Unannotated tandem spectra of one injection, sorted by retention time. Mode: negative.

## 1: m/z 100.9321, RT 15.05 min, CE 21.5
strong (>30%): 100.932
medium (5-30%): 71.168
weak (<5%): 53.746 59.593 71.172 79.703 95.648

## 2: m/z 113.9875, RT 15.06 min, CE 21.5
strong (>30%): 68.994 69.998
medium (5-30%): 70.879 113.988
weak (<5%): 97.930

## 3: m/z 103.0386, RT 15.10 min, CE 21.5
strong (>30%): 57.033 59.048 103.038
medium (5-30%): 100.925

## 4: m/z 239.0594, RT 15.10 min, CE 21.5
strong (>30%): 223.028
medium (5-30%): 195.139
weak (<5%): 125.132 138.057

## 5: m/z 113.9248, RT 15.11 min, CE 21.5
strong (>30%): 68.994 69.998
medium (5-30%): 113.925

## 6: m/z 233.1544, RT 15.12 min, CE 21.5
strong (>30%): 233.154
medium (5-30%): 70.163
weak (<5%): 54.398 70.167 83.049 170.483 225.664

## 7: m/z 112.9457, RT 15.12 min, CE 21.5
strong (>30%): 68.994

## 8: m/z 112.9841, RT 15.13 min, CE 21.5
strong (>30%): 68.994
medium (5-30%): 112.984

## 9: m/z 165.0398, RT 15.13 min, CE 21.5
strong (>30%): 149.008 165.040
medium (5-30%): 75.880 77.944 121.028 123.099

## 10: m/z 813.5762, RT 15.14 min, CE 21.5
strong (>30%): 269.249 279.232 726.514
medium (5-30%): 138.891 235.081 253.093 255.233 384.993 448.292 467.728

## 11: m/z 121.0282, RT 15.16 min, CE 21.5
strong (>30%): 121.028
medium (5-30%): 70.594 70.598
weak (<5%): 52.274

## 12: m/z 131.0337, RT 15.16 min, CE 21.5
strong (>30%): 85.064 87.044 99.925 113.925 131.034
medium (5-30%): 81.044

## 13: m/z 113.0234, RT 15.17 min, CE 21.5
strong (>30%): 68.994

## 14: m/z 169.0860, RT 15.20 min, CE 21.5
strong (>30%): 125.096
medium (5-30%): 70.060 71.049 133.892 169.086

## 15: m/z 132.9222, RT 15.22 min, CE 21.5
strong (>30%): 115.919
medium (5-30%): 100.932 132.922
weak (<5%): 116.919

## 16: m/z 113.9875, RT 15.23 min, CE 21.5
strong (>30%): 68.994 69.998
medium (5-30%): 113.987

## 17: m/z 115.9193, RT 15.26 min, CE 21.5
strong (>30%): 115.919
medium (5-30%): 99.924

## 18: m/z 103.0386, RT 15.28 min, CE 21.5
strong (>30%): 57.033 59.049 103.039
medium (5-30%): 76.889

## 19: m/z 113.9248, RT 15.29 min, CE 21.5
strong (>30%): 68.994 69.998 113.925
weak (<5%): 51.991

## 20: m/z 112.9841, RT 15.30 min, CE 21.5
strong (>30%): 68.994
medium (5-30%): 112.984

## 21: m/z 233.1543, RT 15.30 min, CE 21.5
strong (>30%): 233.154
medium (5-30%): 70.903
weak (<5%): 69.913 70.899 89.922 188.941 211.139

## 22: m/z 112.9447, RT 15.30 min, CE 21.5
strong (>30%): 68.994

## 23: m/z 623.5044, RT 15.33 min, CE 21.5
strong (>30%): 623.505
medium (5-30%): 69.280 71.170
weak (<5%): 61.483 68.297 68.333 108.265

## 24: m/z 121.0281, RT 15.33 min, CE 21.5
strong (>30%): 121.028
medium (5-30%): 70.802
weak (<5%): 54.508 59.311 65.895 118.679

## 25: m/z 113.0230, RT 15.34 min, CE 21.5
strong (>30%): 68.994

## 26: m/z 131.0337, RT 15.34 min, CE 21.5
strong (>30%): 87.044 99.924 113.925 131.034
medium (5-30%): 53.013 57.041 85.064

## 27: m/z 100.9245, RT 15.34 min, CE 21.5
strong (>30%): 100.925
weak (<5%): 56.049

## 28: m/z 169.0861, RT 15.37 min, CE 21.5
strong (>30%): 125.096 169.086
medium (5-30%): 57.026 58.941 87.880 166.007

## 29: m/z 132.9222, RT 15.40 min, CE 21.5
strong (>30%): 115.919
medium (5-30%): 132.922
weak (<5%): 100.932 116.919

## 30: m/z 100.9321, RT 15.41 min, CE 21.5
strong (>30%): 100.932
medium (5-30%): 70.881

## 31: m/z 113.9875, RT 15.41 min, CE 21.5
strong (>30%): 68.994 69.998
medium (5-30%): 97.930 113.988

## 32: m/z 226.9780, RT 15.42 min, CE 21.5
strong (>30%): 112.984
medium (5-30%): 68.994

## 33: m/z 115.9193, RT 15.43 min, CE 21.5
strong (>30%): 115.919
medium (5-30%): 99.924

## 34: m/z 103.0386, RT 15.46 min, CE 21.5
strong (>30%): 57.033
medium (5-30%): 59.049 100.924 103.038

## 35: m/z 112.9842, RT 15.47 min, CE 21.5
strong (>30%): 68.994
medium (5-30%): 112.984

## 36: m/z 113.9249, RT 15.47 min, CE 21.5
strong (>30%): 68.994 69.998 113.925
medium (5-30%): 97.930
weak (<5%): 59.049

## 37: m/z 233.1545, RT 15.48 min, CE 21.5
strong (>30%): 233.154
medium (5-30%): 70.899
weak (<5%): 70.904 87.058 111.977 188.942 200.940

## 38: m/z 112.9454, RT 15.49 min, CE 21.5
strong (>30%): 68.994

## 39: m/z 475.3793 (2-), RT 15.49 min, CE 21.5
strong (>30%): 475.379
medium (5-30%): 71.171
weak (<5%): 71.167 74.468 80.831 95.676 113.438 116.346 150.914 298.228 361.729 438.975 481.856 889.942

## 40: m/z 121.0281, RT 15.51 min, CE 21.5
strong (>30%): 70.260 121.028
weak (<5%): 52.455 56.494 57.803 71.734 81.457 106.478

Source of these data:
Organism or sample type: Solanum lycopersicum
Instrument: Thermo Q Exactive Plus Orbitrap
Study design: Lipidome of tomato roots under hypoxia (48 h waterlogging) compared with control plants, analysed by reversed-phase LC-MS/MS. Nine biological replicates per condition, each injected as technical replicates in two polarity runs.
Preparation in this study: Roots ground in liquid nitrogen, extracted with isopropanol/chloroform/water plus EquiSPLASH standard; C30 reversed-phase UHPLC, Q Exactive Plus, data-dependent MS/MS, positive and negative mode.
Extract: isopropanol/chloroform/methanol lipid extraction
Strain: Moneymaker
Method: C30 reversed phase, negative mode
Material: roots
Treatment: control (no waterlogging)
Dataset: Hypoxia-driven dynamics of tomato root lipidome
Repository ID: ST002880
